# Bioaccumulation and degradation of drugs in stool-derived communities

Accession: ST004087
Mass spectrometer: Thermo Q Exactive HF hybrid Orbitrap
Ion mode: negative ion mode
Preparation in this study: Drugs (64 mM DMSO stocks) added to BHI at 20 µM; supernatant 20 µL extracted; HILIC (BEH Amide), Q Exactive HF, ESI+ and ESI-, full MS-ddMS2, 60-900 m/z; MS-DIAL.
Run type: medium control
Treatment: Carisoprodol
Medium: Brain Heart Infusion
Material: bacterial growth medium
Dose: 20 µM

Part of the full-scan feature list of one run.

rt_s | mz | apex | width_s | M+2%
169 | 94.994 | 2.7e5 | 3 | -
169 | 260.039 | 2.4e5 | 2 | -
169 | 365.121 | 2.1e5 | 4 | -
169 | 128.959 | 1.8e5 | 5 | -
169 | 286.974 | 1.5e5 | 2 | -
170 | 174.088 | 1.3e6 | 2 | -
170 | 258.110 | 7.9e5 | 3 | -
170 | 329.220 | 4.6e5 | 5 | -
170 | 602.196 | 4.4e5 | 2 | -
170 | 289.068 | 4.4e5 | 3 | -
170 | 205.976 | 3.5e5 | 2 | -
170 | 459.137 | 3.5e5 | 1 | -
170 | 199.072 | 2.3e5 | 3 | -
170 | 278.125 | 2.2e5 | 4 | -
170 | 296.026 | 2.0e5 | 3 | -
170 | 393.152 | 8.7e5 | 3 | -
170 | 456.210 | 7.8e5 | 3 | -
170 | 202.083 | 6.6e5 | 2 | -
170 | 343.210 | 5.5e5 | 3 | -
170 | 324.168 | 4.6e5 | 4 | -
170 | 337.126 | 4.2e5 | 3 | -
170 | 416.179 | 2.8e5 | 2 | -
170 | 357.226 | 2.2e5 | 5 | -
170 | 223.046 | 1.4e5 | 3 | -
171 | 318.131 | 1.5e6 | 3 | -
171 | 308.099 | 6.0e5 | 3 | -
171 | 574.213 | 2.6e5 | 3 | -
171 | 299.136 | 1.8e5 | 3 | -
171 | 523.325 | 1.0e6 | 3 | -
171 | 171.006 | 8.8e5 | 2 | -
171 | 276.120 | 5.6e5 | 3 | -
171 | 293.049 | 5.0e5 | 2 | -
171 | 215.033 | 2.7e5 | 2 | -
171 | 343.235 | 2.3e5 | 3 | -
171 | 423.152 | 2.2e5 | 2 | -
171 | 367.136 | 2.0e5 | 2 | -
172 | 210.991 | 1.5e6 | 2 | -
172 | 315.204 | 9.2e5 | 3 | -
172 | 346.056 | 7.5e5 | 2 | -
172 | 559.199 | 5.0e5 | 2 | -
172 | 511.097 | 5.0e5 | 1 | -
172 | 235.076 | 4.4e5 | 2 | -
172 | 385.173 | 3.7e5 | 2 | -
172 | 701.275 | 3.5e5 | 2 | -
172 | 513.122 | 3.3e5 | 2 | -
172 | 537.168 | 2.9e5 | 2 | -
172 | 504.232 | 2.4e5 | 2 | -
172 | 601.212 | 2.3e5 | 3 | -
172 | 622.221 | 1.7e5 | 1 | -
172 | 149.008 | 1.6e5 | 3 | -
172 | 532.189 | 1.5e5 | 2 | -
172 | 319.115 | 1.4e5 | 3 | -
172 | 500.285 | 1.4e5 | 3 | -
172 | 377.086 | 1.2e6 | 2 | -
172 | 341.109 | 1.2e6 | 2 | -
172 | 589.211 | 1.1e6 | 2 | -
172 | 545.184 | 9.9e5 | 3 | -
172 | 547.227 | 7.9e5 | 3 | -
172 | 228.064 | 6.4e5 | 3 | -
172 | 729.232 | 6.0e5 | 2 | -
172 | 722.301 | 5.5e5 | 2 | -
172 | 250.093 | 5.5e5 | 5 | -
172 | 459.045 | 5.2e5 | 2 | -
172 | 96.778 | 4.4e5 | 2 | -
172 | 598.285 | 4.3e5 | 2 | -
172 | 473.163 | 3.6e5 | 2 | -
172 | 379.083 | 3.5e5 | 2 | -
172 | 414.200 | 3.3e5 | 2 | -
172 | 415.231 | 3.1e5 | 4 | -
172 | 122.072 | 3.0e5 | 2 | -
172 | 166.965 | 2.9e5 | 5 | -
172 | 600.299 | 2.2e5 | 2 | -
172 | 311.038 | 2.1e5 | 2 | -
172 | 166.062 | 2.1e5 | 2 | -
172 | 475.131 | 2.0e5 | 2 | -
172 | 557.258 | 1.9e5 | 2 | -
172 | 533.136 | 1.8e5 | 2 | -
172 | 499.179 | 1.5e5 | 2 | -
172 | 416.252 | 1.4e5 | 4 | -
172 | 403.184 | 1.3e6 | 3 | -
172 | 431.104 | 1.1e6 | 2 | -
172 | 558.216 | 8.9e5 | 2 | -
172 | 354.178 | 7.7e5 | 3 | -
172 | 373.192 | 4.6e5 | 2 | -
172 | 419.179 | 4.3e5 | 2 | -
172 | 401.168 | 3.9e5 | 3 | -
172 | 167.997 | 3.0e5 | 2 | -
172 | 173.926 | 2.5e5 | 3 | -
172 | 396.189 | 2.5e5 | 3 | -
172 | 168.042 | 2.0e5 | 3 | -
172 | 320.146 | 1.9e5 | 2 | -
172 | 373.221 | 1.8e5 | 3 | -
172 | 304.145 | 1.6e5 | 2 | -
172 | 745.301 | 1.6e5 | 2 | -
172 | 292.067 | 1.4e5 | 3 | -
173 | 433.194 | 8.7e5 | 2 | -
173 | 323.029 | 7.9e5 | 2 | -
173 | 304.115 | 6.1e5 | 2 | -
173 | 460.205 | 3.7e5 | 7 | -
173 | 276.139 | 2.9e5 | 2 | -
